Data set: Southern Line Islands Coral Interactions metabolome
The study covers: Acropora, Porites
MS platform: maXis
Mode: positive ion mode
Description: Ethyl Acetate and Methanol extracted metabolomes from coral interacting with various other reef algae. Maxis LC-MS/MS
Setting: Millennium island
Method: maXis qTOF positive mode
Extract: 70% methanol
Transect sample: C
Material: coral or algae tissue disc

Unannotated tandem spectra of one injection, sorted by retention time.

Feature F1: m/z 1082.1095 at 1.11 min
144.082 999
162.113 724
423.100 612
161.106 571
846.511 489
1023.945 479
548.895 449
144.029 418
115.053 347
945.572 347
161.037 326
145.089 316
146.081 316
931.409 316
987.621 306
920.646 296
880.424 285
943.994 245
1070.612 245
693.704 235
922.997 235
933.159 153

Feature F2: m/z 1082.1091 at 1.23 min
144.077 999
160.036 515
161.105 440
53.946 395
162.111 380
143.140 358
165.047 343
161.068 336
143.070 320
145.075 261
182.080 246
311.146 231
858.546 231
157.081 224
728.678 186
1008.666 179
885.663 127
160.137 119
915.532 97
146.866 75
89.906 37
665.806 37

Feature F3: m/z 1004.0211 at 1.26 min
943.996 999
720.086 295
157.079 274
809.890 212
945.162 212
809.618 186
912.662 181
331.399 166
945.963 119
958.258 109
930.704 104
873.669 88
943.661 62
944.966 62
948.168 52
349.717 31
515.889 31
278.690 26

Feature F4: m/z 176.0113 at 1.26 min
138.954 999
106.993 581
140.957 517
157.962 517
108.977 425
113.002 418
112.987 376
139.960 369
154.986 361
158.963 361
174.107 361
136.976 347
134.939 340
97.957 326
156.960 326
91.055 305
128.040 298
116.976 276
122.955 262
141.956 262
92.903 255
109.051 248

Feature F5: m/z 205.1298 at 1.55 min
118.065 999
115.054 397
142.061 314
146.060 309
74.046 283
139.967 268
174.949 268
144.073 252
156.934 247
120.955 237
81.969 232
116.976 221
117.056 216
133.972 206
122.946 201
52.074 190
159.094 175
130.062 170
170.066 165
138.959 155
184.965 155
116.954 118

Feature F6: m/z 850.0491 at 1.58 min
808.002 999
809.014 440
675.639 393
643.228 385
678.664 362
167.097 330
603.725 330
734.692 299
811.965 275
808.147 260
206.895 244
701.537 189
686.703 181
199.837 165
794.003 165
822.394 94
811.648 87
528.387 47
689.642 47

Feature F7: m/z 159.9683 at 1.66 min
144.081 999
143.073 302
91.992 248
100.080 235
112.128 218
114.060 214
134.973 206
115.055 189
126.968 189
142.087 176
158.115 176
123.954 168
117.043 155
141.956 155
116.969 151
117.977 151
118.982 151
145.083 143
117.068 139
155.058 139
98.957 122
128.054 101

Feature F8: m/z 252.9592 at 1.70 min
234.951 999
236.946 900
216.937 680
200.919 560
218.934 505
222.135 505
105.028 494
156.922 483
224.927 472
166.966 461
217.926 450
107.051 439
179.922 439
138.975 428
198.915 428
198.935 428
217.987 428
252.960 428
185.930 395
141.078 340
154.909 176
219.097 154

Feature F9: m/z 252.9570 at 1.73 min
234.953 999
216.920 408
176.900 401
198.923 380
118.065 374
120.950 306
209.912 306
214.904 292
164.963 285
235.953 272
178.923 258
216.941 258
127.002 251
140.960 251
218.938 251
149.050 245
161.063 245
208.919 224
200.918 217
117.932 204
236.942 197
183.914 177

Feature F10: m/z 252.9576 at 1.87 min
216.942 999
198.915 610
234.947 536
139.074 433
235.952 419
213.916 397
198.933 375
127.024 360
151.934 360
194.869 353
218.927 345
182.978 316
165.895 309
138.094 294
178.915 257
222.940 257
183.914 250
199.927 250
236.945 242
120.052 235
140.167 228
111.915 220

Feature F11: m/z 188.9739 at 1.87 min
118.964 999
160.989 589
155.971 558
174.978 536
74.984 515
140.962 494
134.969 452
171.976 442
115.962 400
128.970 400
104.928 389
134.941 379
151.010 368
116.931 305
115.008 294

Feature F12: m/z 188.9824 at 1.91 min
122.959 999
118.968 701
116.039 458
131.044 435
142.988 397
102.017 389
116.928 389
158.981 359
123.954 351
87.937 320
152.951 320
131.927 313
131.957 297
140.946 290
180.034 267
139.946 252
160.984 244
128.961 221
127.060 168
170.061 160
117.015 130
